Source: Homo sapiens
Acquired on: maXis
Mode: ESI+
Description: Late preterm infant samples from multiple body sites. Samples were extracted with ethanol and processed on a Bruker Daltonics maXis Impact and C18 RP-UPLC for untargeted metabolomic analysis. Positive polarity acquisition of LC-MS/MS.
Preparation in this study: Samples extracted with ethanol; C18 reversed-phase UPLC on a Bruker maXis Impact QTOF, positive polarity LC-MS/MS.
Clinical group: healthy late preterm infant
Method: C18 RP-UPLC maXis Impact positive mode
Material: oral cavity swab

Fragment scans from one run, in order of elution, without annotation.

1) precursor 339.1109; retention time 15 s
{"ions": [[337.1040, 100], [105.0342, 32], [163.0755, 30], [215.0208, 8], [197.0084, 5], [337.0564, 4]]}

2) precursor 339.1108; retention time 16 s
{"ions": [[337.1062, 100], [105.0351, 32], [163.0749, 21], [339.1125, 6], [215.0210, 5], [149.0602, 4], [179.0021, 3]]}

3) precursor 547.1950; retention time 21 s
{"ions": [[337.1049, 100], [338.1076, 22], [233.0790, 16], [234.0824, 2], [339.1095, 2], [494.0035, 1], [149.0580, 1], [105.0351, 1]]}

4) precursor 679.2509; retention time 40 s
{"ions": [[365.1358, 100], [337.1041, 52], [366.1390, 21], [338.1077, 9], [367.1404, 4], [365.0594, 2], [339.1046, 1], [337.0405, 1]]}

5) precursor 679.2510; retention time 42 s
{"ions": [[365.1360, 100], [337.1042, 54], [366.1393, 24], [338.1072, 12], [243.1005, 3], [367.1396, 3], [391.0868, 2], [339.1084, 2], [373.0768, 1]]}

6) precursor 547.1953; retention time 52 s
{"ions": [[337.1044, 100], [338.1094, 24], [233.0784, 16], [234.0810, 2], [339.1100, 2]]}

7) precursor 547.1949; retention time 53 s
{"ions": [[337.1042, 100], [338.1073, 23], [233.0781, 14], [339.1125, 3], [234.0831, 2], [149.0595, 1], [338.0635, 1], [399.0839, 1], [494.0025, 1]]}

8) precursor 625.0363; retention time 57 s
{"ions": [[622.0291, 100], [623.0319, 18], [540.0056, 10], [477.9897, 4], [558.0173, 4], [475.9938, 2], [393.9701, 2], [455.9869, 2], [541.0103, 1], [413.9760, 1], [415.9716, 1], [331.9544, 1]]}

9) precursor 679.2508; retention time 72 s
{"ions": [[365.1361, 100], [337.1046, 56], [366.1385, 24], [338.1092, 13], [367.1397, 3], [339.1101, 2], [391.0864, 2], [243.1027, 2]]}

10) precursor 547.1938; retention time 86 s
{"ions": [[337.1047, 100], [338.1093, 21], [233.0782, 15], [339.1115, 2], [234.0821, 2], [163.0804, 1]]}

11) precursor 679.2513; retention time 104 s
{"ions": [[365.1358, 100], [337.1046, 57], [366.1385, 24], [338.1077, 9], [391.0893, 3], [367.1400, 2], [243.0985, 1], [622.0318, 1], [339.1122, 1]]}

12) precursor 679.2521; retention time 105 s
{"ions": [[365.1361, 100], [337.1043, 54], [366.1391, 25], [338.1079, 12], [367.1424, 4], [391.0920, 2]]}

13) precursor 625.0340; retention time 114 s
{"ions": [[622.0292, 100], [623.0321, 17], [540.0063, 10], [477.9901, 4], [558.0165, 4], [475.9929, 2], [393.9701, 2], [455.9872, 2], [541.0083, 2], [415.9721, 1], [413.9753, 1]]}

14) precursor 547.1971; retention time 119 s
{"ions": [[337.1046, 100], [338.1089, 22], [233.0791, 17], [339.1084, 3], [149.0597, 2], [234.0781, 2], [337.0361, 2], [494.0121, 1], [338.0406, 1]]}

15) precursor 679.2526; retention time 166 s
{"ions": [[365.1362, 100], [337.1048, 58], [366.1397, 23], [338.1087, 10], [367.1402, 4], [391.0869, 2]]}

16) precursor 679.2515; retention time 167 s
{"ions": [[365.1359, 100], [337.1049, 55], [366.1382, 20], [338.1070, 12], [367.1413, 3], [339.1131, 1], [243.0972, 1]]}

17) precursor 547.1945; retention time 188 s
{"ions": [[337.1052, 100], [338.1081, 20], [233.0779, 15], [234.0806, 2], [163.0803, 2], [339.1132, 2], [149.0617, 2], [197.0146, 2], [407.0559, 2], [105.0343, 1], [408.0663, 1]]}

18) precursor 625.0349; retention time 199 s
{"ions": [[622.0290, 100], [623.0316, 17], [540.0061, 10], [477.9889, 4], [558.0151, 3], [475.9934, 2], [393.9696, 2], [455.9873, 2], [541.0092, 1], [415.9717, 1], [413.9774, 1]]}

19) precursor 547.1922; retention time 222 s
{"ions": [[337.1044, 100], [338.1078, 20], [233.0790, 13], [339.1098, 4], [234.0817, 2], [407.0546, 2], [267.0543, 1]]}

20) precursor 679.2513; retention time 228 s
{"ions": [[365.1360, 100], [337.1046, 45], [366.1384, 20], [338.1078, 10], [367.1407, 3], [243.0980, 1], [337.0507, 1], [391.0928, 1], [485.0760, 1]]}

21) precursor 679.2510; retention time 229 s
{"ions": [[365.1359, 100], [337.1048, 49], [366.1382, 22], [338.1076, 11], [367.1430, 3], [339.1092, 1], [243.0997, 1]]}

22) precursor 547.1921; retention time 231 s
{"ions": [[337.1050, 100], [338.1084, 20], [233.0780, 11], [339.1109, 2], [234.0805, 2], [389.0864, 1]]}

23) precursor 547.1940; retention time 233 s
{"ions": [[337.1043, 100], [338.1074, 18], [233.0789, 13], [337.0440, 3], [339.1130, 3], [407.0565, 2], [235.0847, 1]]}

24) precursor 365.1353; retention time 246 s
{"ions": [[365.1356, 100], [215.0214, 14], [197.0127, 11], [149.0613, 10], [105.0338, 9], [243.0986, 7], [285.0735, 6], [178.9988, 5], [173.0163, 5]]}

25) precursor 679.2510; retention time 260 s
{"ions": [[365.1363, 100], [337.1049, 46], [366.1399, 21], [338.1084, 11], [367.1397, 3], [391.0864, 2], [339.1117, 2], [365.0480, 1]]}

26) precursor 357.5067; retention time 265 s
{"ions": [[105.0346, 100], [163.0753, 97], [355.2785, 19], [95.0523, 7], [215.0184, 7], [164.0759, 6], [149.0602, 5], [197.0121, 5]]}

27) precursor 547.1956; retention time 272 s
{"ions": [[337.1049, 100], [338.1090, 19], [233.0778, 11], [339.1050, 3], [407.0587, 3], [234.0798, 2], [494.0096, 1], [235.0825, 1]]}

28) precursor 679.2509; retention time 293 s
{"ions": [[365.1358, 100], [337.1043, 51], [366.1404, 24], [338.1064, 10], [367.1398, 3], [243.1028, 1]]}

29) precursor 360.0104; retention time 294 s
{"ions": [[163.0753, 100], [105.0349, 86], [164.0795, 11], [149.0607, 5], [215.0251, 5], [106.0381, 5]]}

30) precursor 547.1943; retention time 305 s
{"ions": [[337.1041, 100], [338.1081, 19], [233.0788, 10], [337.0545, 4], [407.0562, 3], [339.1157, 3], [105.0336, 2], [234.0858, 2], [267.0557, 2], [494.0026, 2], [149.0618, 2], [501.5591, 2]]}

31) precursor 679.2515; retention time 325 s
{"ions": [[365.1358, 100], [337.1040, 54], [366.1391, 23], [338.1072, 11], [367.1367, 3], [365.0653, 2], [339.1111, 1], [243.0964, 1], [485.0696, 1], [391.0861, 1]]}

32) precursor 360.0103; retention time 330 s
{"ions": [[163.0752, 100], [105.0341, 48], [164.0787, 11], [106.0386, 5]]}

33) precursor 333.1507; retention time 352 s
{"ions": [[149.0602, 100], [105.0339, 32], [150.0637, 14], [215.0217, 6], [197.0135, 3], [179.0021, 2], [160.9922, 2], [106.0391, 1], [285.0653, 1]]}

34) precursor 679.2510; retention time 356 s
{"ions": [[365.1355, 100], [337.1039, 48], [366.1395, 22], [338.1086, 11], [367.1427, 2], [391.0857, 1]]}

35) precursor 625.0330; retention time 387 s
{"ions": [[622.0286, 100], [623.0317, 18], [540.0049, 11], [558.0156, 4], [477.9890, 4], [475.9925, 2], [393.9693, 2], [455.9861, 2], [413.9764, 1], [415.9723, 1], [541.0086, 1]]}

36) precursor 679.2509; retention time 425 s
{"ions": [[365.1354, 100], [337.1047, 52], [366.1392, 20], [338.1086, 8], [367.1357, 2], [337.0486, 2], [365.0438, 1], [339.1097, 1], [391.0813, 1], [407.0590, 1], [243.0986, 1]]}

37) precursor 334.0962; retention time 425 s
{"ions": [[149.0598, 100], [105.0351, 40], [150.0636, 12], [215.0235, 11], [179.0029, 8], [197.0101, 4], [106.0360, 4], [267.0575, 3], [285.0630, 2]]}

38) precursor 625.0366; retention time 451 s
{"ions": [[622.0286, 100], [623.0313, 17], [540.0055, 10], [477.9884, 4], [558.0157, 4], [475.9942, 2], [393.9708, 2], [455.9879, 2], [541.0087, 2], [415.9716, 1], [413.9756, 1], [331.9526, 1]]}

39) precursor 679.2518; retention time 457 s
{"ions": [[365.1357, 100], [337.1043, 47], [366.1398, 23], [338.1062, 9], [367.1424, 4], [243.0981, 2], [339.1108, 2]]}

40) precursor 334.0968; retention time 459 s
{"ions": [[149.0598, 100], [105.0354, 37], [215.0231, 12], [150.0639, 12], [106.0373, 6], [179.0007, 4], [197.0151, 4], [285.0624, 3]]}

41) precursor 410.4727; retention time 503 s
{"ions": [[410.4734, 100], [337.2042, 13], [105.0339, 6], [149.0600, 5]]}

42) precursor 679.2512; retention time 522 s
{"ions": [[365.1360, 100], [337.1046, 51], [366.1390, 22], [338.1083, 10], [367.1400, 2], [339.1131, 1]]}

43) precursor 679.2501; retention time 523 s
{"ions": [[365.1360, 100], [337.1041, 51], [366.1384, 21], [338.1078, 7], [367.1438, 4], [339.1111, 1]]}

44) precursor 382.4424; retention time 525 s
{"ions": [[382.4411, 100], [381.3234, 5], [381.1279, 4]]}

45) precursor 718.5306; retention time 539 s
{"ions": [[184.0735, 100], [577.5187, 46], [578.5223, 25], [575.5000, 9], [337.1014, 8], [716.5629, 7], [447.2877, 6], [339.2880, 5], [679.4630, 5], [185.0757, 5], [186.1240, 5], [577.4592, 5], [579.5203, 5], [409.2668, 4], [175.1303, 4], [389.2465, 4], [365.1332, 4], [525.3533, 4], [313.2017, 4], [621.4099, 3], [438.7938, 3], [496.8329, 3], [505.3391, 3], [117.0909, 3], [438.2851, 3], [239.2407, 3], [282.2811, 3]]}

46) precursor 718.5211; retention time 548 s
{"ions": [[184.0729, 100], [577.5203, 47], [578.5220, 16], [409.2656, 10], [438.2869, 8], [496.3353, 8], [575.5071, 6], [505.3326, 6], [679.4617, 6], [389.2491, 6], [447.2984, 5], [467.8126, 5], [467.3080, 5], [117.0932, 5], [621.4189, 5], [115.0777, 5], [563.3719, 5], [380.2397, 5], [716.5687, 5], [337.1030, 4], [185.0763, 4], [351.2238, 4], [282.2833, 4], [331.2146, 4], [579.5237, 4], [438.7935, 4], [409.7649, 3], [339.2911, 3]]}

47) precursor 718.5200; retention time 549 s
{"ions": [[184.0732, 100], [577.5192, 46], [578.5197, 19], [575.5094, 11], [409.2630, 9], [185.0761, 8], [467.3069, 7], [505.3300, 7], [117.0918, 7], [496.3343, 7], [438.2896, 6], [447.2885, 6], [389.2526, 6], [409.7697, 5], [496.8236, 5], [563.3659, 5], [339.2897, 5], [679.4585, 5], [337.0987, 5], [680.4614, 5], [215.1473, 4], [579.5270, 4], [175.1308, 4], [554.3755, 4], [81.0719, 4], [438.7884, 4], [157.1042, 4], [233.1754, 4]]}

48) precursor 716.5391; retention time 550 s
{"ions": [[184.0739, 100], [577.5200, 36], [578.5175, 14], [117.0908, 11], [575.5012, 11], [447.2913, 9], [337.1075, 8], [438.2881, 7], [175.1301, 7], [409.2684, 6], [313.1993, 6], [282.2738, 6], [380.2460, 6], [339.2858, 5], [185.0760, 4], [157.1036, 4], [679.4624, 4], [233.1813, 4], [389.2621, 4], [409.7704, 4], [186.1245, 4], [99.0817, 4], [215.1474, 4], [554.3700, 4], [496.8271, 4], [95.0868, 4], [467.3067, 4], [576.5113, 4]]}

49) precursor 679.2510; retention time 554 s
{"ions": [[365.1357, 100], [337.1043, 50], [366.1387, 21], [338.1081, 10], [367.1433, 3], [339.1081, 2], [365.0541, 1], [243.1011, 1]]}

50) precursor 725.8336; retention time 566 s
{"ions": [[725.8323, 100], [339.2891, 32], [361.2740, 14], [496.3294, 12], [438.2864, 11], [164.0089, 9], [409.2644, 9], [175.1329, 8], [681.4819, 7], [525.8527, 7], [447.2903, 6], [340.2847, 6], [621.4151, 5], [279.2684, 5], [337.1036, 5], [679.4537, 5], [583.5031, 5], [380.2505, 5], [525.3522, 4], [390.2725, 4], [117.0908, 4], [186.1253, 4], [682.4811, 4], [467.3141, 4], [505.3266, 4], [409.7662, 4], [135.1187, 4], [563.3765, 3]]}

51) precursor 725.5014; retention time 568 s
{"ions": [[725.4997, 100], [339.2886, 25], [361.2737, 14], [681.4880, 11], [164.0079, 9], [409.2664, 8], [447.2902, 8], [380.2471, 7], [389.2494, 7], [438.2842, 7], [340.2939, 7], [390.2727, 7], [279.2692, 5], [467.3096, 5], [679.4453, 5], [682.4882, 5], [363.3011, 5], [505.3365, 5], [621.4145, 4], [351.2252, 4], [364.2609, 4], [496.3341, 4], [438.7903, 4], [337.1042, 4], [409.7654, 4], [563.3732, 4], [554.3697, 4], [362.2774, 4]]}
